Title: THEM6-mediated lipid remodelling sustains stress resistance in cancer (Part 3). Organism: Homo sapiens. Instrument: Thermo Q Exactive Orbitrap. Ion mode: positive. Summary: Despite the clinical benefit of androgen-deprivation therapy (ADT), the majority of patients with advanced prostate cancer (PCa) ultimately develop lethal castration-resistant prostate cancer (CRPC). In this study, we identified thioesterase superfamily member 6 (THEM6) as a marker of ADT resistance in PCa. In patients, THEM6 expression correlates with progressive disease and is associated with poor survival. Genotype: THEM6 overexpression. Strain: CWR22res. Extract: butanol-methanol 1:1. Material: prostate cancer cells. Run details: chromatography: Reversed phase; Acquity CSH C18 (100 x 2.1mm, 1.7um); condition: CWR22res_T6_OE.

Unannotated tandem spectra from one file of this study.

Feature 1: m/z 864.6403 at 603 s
# DOMINANT [>25%]
184.0726
# INTERMEDIATE [5-25%]
411.3413, 520.8380, 717.6492

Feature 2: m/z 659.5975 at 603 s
# DOMINANT [>25%]
83.0427, 429.1570, 555.0620, 659.5990

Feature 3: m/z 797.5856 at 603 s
# DOMINANT [>25%]
184.0727
# INTERMEDIATE [5-25%]
185.0763, 656.5665, 788.6176
# MINOR [<5%]
184.0490, 789.6064

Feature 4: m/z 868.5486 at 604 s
# DOMINANT [>25%]
341.3031, 629.5481
# INTERMEDIATE [5-25%]
225.1909, 280.6903

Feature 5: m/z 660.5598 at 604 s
# DOMINANT [>25%]
56.0640, 96.9088, 313.2729, 339.2888, 652.1910

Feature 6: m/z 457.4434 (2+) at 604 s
# DOMINANT [>25%]
69.8546, 70.9656, 79.0299, 87.7756, 91.2915, 114.9128, 118.0662, 137.7302, 137.9187, 164.8784, 239.4771, 269.8347, 314.0570, 340.7299, 341.3494, 457.4418, 692.6826, 909.1432

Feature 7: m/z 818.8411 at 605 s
# DOMINANT [>25%]
633.5797
# INTERMEDIATE [5-25%]
184.0723, 268.2990
# MINOR [<5%]
95.0853, 109.1007, 111.1167, 185.0763, 265.2516, 339.2853, 352.2831, 551.5449

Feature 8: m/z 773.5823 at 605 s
# DOMINANT [>25%]
184.0728
# INTERMEDIATE [5-25%]
185.0759, 632.5590
# MINOR [<5%]
342.3047, 600.7601, 630.5509, 698.6912

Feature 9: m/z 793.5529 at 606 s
# DOMINANT [>25%]
66.9573, 164.0076, 184.0730, 185.0758, 326.8186, 404.2857, 464.8666, 595.4861, 626.9570, 652.5325, 793.5500

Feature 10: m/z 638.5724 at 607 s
# DOMINANT [>25%]
57.0127, 59.8893, 82.0547, 104.9605, 221.9383, 290.0822, 533.0876

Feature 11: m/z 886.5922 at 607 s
# DOMINANT [>25%]
184.0727
# INTERMEDIATE [5-25%]
117.1130, 224.2298, 447.4065, 788.6031

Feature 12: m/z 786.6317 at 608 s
# DOMINANT [>25%]
184.0728
# INTERMEDIATE [5-25%]
786.6319

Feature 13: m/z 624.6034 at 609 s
# DOMINANT [>25%]
59.0605
# INTERMEDIATE [5-25%]
71.0663, 395.1239, 405.0759, 498.7293

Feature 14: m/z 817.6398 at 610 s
# DOMINANT [>25%]
184.0728, 185.0766
# INTERMEDIATE [5-25%]
75.8951, 135.0586, 159.9270, 186.0776, 513.5032, 525.4402, 817.6304

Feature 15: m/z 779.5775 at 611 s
# DOMINANT [>25%]
184.0727, 185.0767, 186.0773, 387.2877, 388.2912
# INTERMEDIATE [5-25%]
392.2894, 418.0123, 535.3314, 593.9699, 691.8531
# MINOR [<5%]
78.0451

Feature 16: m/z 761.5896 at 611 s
# DOMINANT [>25%]
184.0727
# INTERMEDIATE [5-25%]
185.0762

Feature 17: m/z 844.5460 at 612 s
# DOMINANT [>25%]
605.5474, 659.5947
# MINOR [<5%]
71.0852, 95.0851, 97.1007, 111.1164, 121.1004, 123.1163, 184.0732, 255.0199, 265.2515, 693.8858, 723.0033

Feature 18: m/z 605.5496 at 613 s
# DOMINANT [>25%]
61.7694, 62.6652, 62.8696, 116.0100, 177.6012, 205.1030, 605.5469

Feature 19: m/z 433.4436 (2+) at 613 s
# DOMINANT [>25%]
433.4418
# INTERMEDIATE [5-25%]
75.4048, 108.4284, 110.3157, 168.5671, 193.2290, 211.6688, 268.2989, 312.2889, 350.7002, 388.1435, 424.4363

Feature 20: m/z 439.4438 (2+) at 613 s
# DOMINANT [>25%]
439.4427
# INTERMEDIATE [5-25%]
63.0648, 69.8934, 90.6241, 97.2725, 113.3765, 128.4849, 223.1829, 224.6667, 341.3513, 709.8024, 863.3127

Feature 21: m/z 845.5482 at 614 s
# DOMINANT [>25%]
606.5522, 660.5989
# INTERMEDIATE [5-25%]
605.5464
# MINOR [<5%]
95.0852, 202.9355, 349.3387, 589.9168, 645.7155, 659.5887, 694.5690

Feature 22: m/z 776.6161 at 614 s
# DOMINANT [>25%]
184.0728
# INTERMEDIATE [5-25%]
776.6144

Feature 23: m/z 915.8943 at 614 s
# DOMINANT [>25%]
146.1819, 341.3500, 629.5915, 652.3169

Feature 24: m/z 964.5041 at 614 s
# DOMINANT [>25%]
768.5488
# INTERMEDIATE [5-25%]
164.0074, 177.0562, 185.8723, 236.1079, 471.7401, 927.5993

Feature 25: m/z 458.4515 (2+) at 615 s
# DOMINANT [>25%]
341.3531, 458.4497
# INTERMEDIATE [5-25%]
75.0558, 129.0547, 268.2981, 314.8286, 342.3567, 362.3043, 396.5498, 449.4444, 530.8115, 531.5909, 548.6349, 575.5523, 595.4817, 616.6915, 655.5795, 748.8222

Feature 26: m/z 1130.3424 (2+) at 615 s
# DOMINANT [>25%]
605.5491, 606.5562, 768.5504, 769.5565
# INTERMEDIATE [5-25%]
282.6585, 315.4564, 343.8827, 381.8578, 423.4867, 446.1912, 464.8682, 475.8391, 490.8725, 534.4130, 801.1717, 807.5565, 918.4938

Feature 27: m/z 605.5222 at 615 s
# DOMINANT [>25%]
83.0900, 85.0068, 118.8628, 148.8165, 203.0735, 275.2839

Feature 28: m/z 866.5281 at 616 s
# DOMINANT [>25%]
164.0073, 184.0729, 768.5462
# INTERMEDIATE [5-25%]
107.0417, 120.9654, 239.9736, 341.3498, 464.4606

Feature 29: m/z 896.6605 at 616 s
# DOMINANT [>25%]
71.0853, 619.5989
# INTERMEDIATE [5-25%]
65.0612, 65.9618, 223.1248, 370.3468, 403.8658, 626.8344, 663.3115, 719.4575

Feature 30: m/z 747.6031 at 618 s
# DOMINANT [>25%]
184.0727, 606.5517
# INTERMEDIATE [5-25%]
605.5489
# MINOR [<5%]
95.0852, 185.0763, 265.2512, 747.6050

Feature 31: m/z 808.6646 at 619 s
# DOMINANT [>25%]
262.2520, 628.5964, 790.6415
# INTERMEDIATE [5-25%]
158.1088, 253.0077, 291.1905, 334.6974, 534.7597, 683.5562

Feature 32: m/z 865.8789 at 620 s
# DOMINANT [>25%]
341.3524, 579.5746, 865.8685
# INTERMEDIATE [5-25%]
88.0577, 182.1266, 275.0724, 545.7255

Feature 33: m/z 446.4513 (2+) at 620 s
# DOMINANT [>25%]
446.4505
# INTERMEDIATE [5-25%]
67.4501, 69.1863, 91.2929, 106.7684, 155.3143, 215.2819, 217.2519, 268.2985, 306.9538, 338.3033, 341.3523, 344.3303, 390.1626, 404.7049, 437.4365, 437.9346, 438.4419

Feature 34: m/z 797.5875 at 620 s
# DOMINANT [>25%]
184.0727, 369.3335, 656.5689
# INTERMEDIATE [5-25%]
58.9682, 100.9816, 118.9879, 194.9194, 222.2246, 370.3417, 461.1895, 711.7800, 715.2473

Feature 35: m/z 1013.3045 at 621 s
# DOMINANT [>25%]
196.1031, 304.7433, 355.0662, 359.0295, 445.1238, 620.0667, 963.7418

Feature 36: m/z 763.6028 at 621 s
# DOMINANT [>25%]
184.0726
# INTERMEDIATE [5-25%]
154.1762, 185.0764, 442.5210

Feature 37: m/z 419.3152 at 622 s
# DOMINANT [>25%]
57.0700, 71.0856, 85.1011, 149.0233, 218.8971, 246.1218

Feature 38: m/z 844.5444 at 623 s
# DOMINANT [>25%]
605.5502, 659.5917
# INTERMEDIATE [5-25%]
94.0433, 95.1295, 166.2110, 184.0741, 268.3278, 326.9738, 494.5189

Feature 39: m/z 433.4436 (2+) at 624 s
# DOMINANT [>25%]
433.4425
# INTERMEDIATE [5-25%]
268.3002, 283.8031, 296.8100, 312.2883, 314.3290, 341.3520, 424.4367, 424.9333
# MINOR [<5%]
74.0598, 113.5622, 142.6908, 143.0735, 305.2570, 357.9287, 528.2480, 554.5917, 688.1877

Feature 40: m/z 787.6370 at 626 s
# DOMINANT [>25%]
184.0728
# INTERMEDIATE [5-25%]
185.0769
# MINOR [<5%]
62.9151, 136.9913, 237.2912, 498.9781

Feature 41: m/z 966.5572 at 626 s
# DOMINANT [>25%]
770.6047
# INTERMEDIATE [5-25%]
203.8480, 278.0192, 298.0239, 711.5184, 953.2148, 960.9703

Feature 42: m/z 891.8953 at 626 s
# DOMINANT [>25%]
341.3507, 605.5926
# INTERMEDIATE [5-25%]
82.9019, 589.5520

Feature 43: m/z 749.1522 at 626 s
# DOMINANT [>25%]
184.0728
# INTERMEDIATE [5-25%]
185.0763

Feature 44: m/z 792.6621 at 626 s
# DOMINANT [>25%]
184.0729
# INTERMEDIATE [5-25%]
748.6225
# MINOR [<5%]
65.9480, 96.9252, 132.9774, 185.0765, 764.4033, 772.4573

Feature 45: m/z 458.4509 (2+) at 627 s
# DOMINANT [>25%]
68.4687, 91.2911, 97.3502, 117.5482, 124.9146, 136.7967, 190.9402, 262.9059, 268.2993, 341.3508, 458.4477
# INTERMEDIATE [5-25%]
191.4698

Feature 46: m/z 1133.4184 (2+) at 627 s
# DOMINANT [>25%]
184.0723, 232.4507, 433.8140, 711.5259, 748.6178, 770.6007, 771.6024, 797.2822, 1045.2448, 1072.3228
# INTERMEDIATE [5-25%]
171.4841, 175.7706

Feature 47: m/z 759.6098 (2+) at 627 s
# DOMINANT [>25%]
184.0728, 711.5255, 748.6194, 770.6003
# INTERMEDIATE [5-25%]
565.5500, 712.5334, 771.6079
# MINOR [<5%]
146.9813, 185.0753, 749.6174, 1369.5580, 1500.2030

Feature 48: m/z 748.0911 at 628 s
# DOMINANT [>25%]
184.0728

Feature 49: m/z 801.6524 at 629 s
# DOMINANT [>25%]
184.0728
# INTERMEDIATE [5-25%]
185.0769
# MINOR [<5%]
166.1523, 681.0107, 801.6501

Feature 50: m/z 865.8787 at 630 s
# DOMINANT [>25%]
341.3506, 579.5817, 865.8885
# INTERMEDIATE [5-25%]
81.9344, 101.0705, 106.8930, 153.9395, 409.5027, 670.1462

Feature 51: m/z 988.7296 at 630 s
# DOMINANT [>25%]
264.2679, 350.8573, 616.5924, 625.7538, 628.5969, 646.6141, 981.3141
# INTERMEDIATE [5-25%]
86.0376, 257.1661, 292.2721, 305.9980

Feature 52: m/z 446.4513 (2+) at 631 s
# DOMINANT [>25%]
446.4506
# INTERMEDIATE [5-25%]
268.2991, 314.3285, 338.3031, 341.3510, 437.4464, 437.9393
# MINOR [<5%]
74.0599, 81.0700, 122.5629, 269.3015, 296.8104, 297.3092, 305.8152, 339.3078, 461.5451, 554.5909, 568.0516

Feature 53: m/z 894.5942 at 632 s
# DOMINANT [>25%]
737.5382, 796.6155
# INTERMEDIATE [5-25%]
86.9145, 166.9451, 319.3419, 337.8955, 501.2750, 560.7662

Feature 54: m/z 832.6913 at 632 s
# DOMINANT [>25%]
184.0726, 647.5957
# INTERMEDIATE [5-25%]
111.9163, 150.8804, 376.9188, 562.4202, 618.9539, 774.6292

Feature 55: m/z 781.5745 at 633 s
# DOMINANT [>25%]
781.5764
# INTERMEDIATE [5-25%]
62.0893, 165.8333, 263.9145, 390.3082, 648.4482, 715.0725, 758.9007

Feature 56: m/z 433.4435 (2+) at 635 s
# DOMINANT [>25%]
433.4424
# INTERMEDIATE [5-25%]
268.2986, 312.2879, 314.3282, 341.3518, 424.4373, 424.9342
# MINOR [<5%]
71.0853, 287.3042, 296.8105, 297.3105, 305.8146, 313.2909, 314.8287, 404.3377, 415.9192, 554.5980, 756.0948

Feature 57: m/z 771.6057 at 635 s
# DOMINANT [>25%]
69.0205, 184.0721, 289.9675, 448.7297, 691.4556, 712.5271, 771.6000

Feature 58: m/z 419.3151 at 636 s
# DOMINANT [>25%]
57.0702, 71.0855, 85.1008, 149.0229

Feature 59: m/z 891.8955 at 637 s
# DOMINANT [>25%]
341.3513, 605.5972, 891.8939
# INTERMEDIATE [5-25%]
155.1900, 157.9793, 226.0782, 287.2813, 338.3035, 535.8262, 577.1904, 837.8290, 874.1807, 876.3326

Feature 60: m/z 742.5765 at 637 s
# DOMINANT [>25%]
57.0335, 92.9782, 225.1081, 240.8935, 351.2868, 353.3575, 433.0240, 664.8846
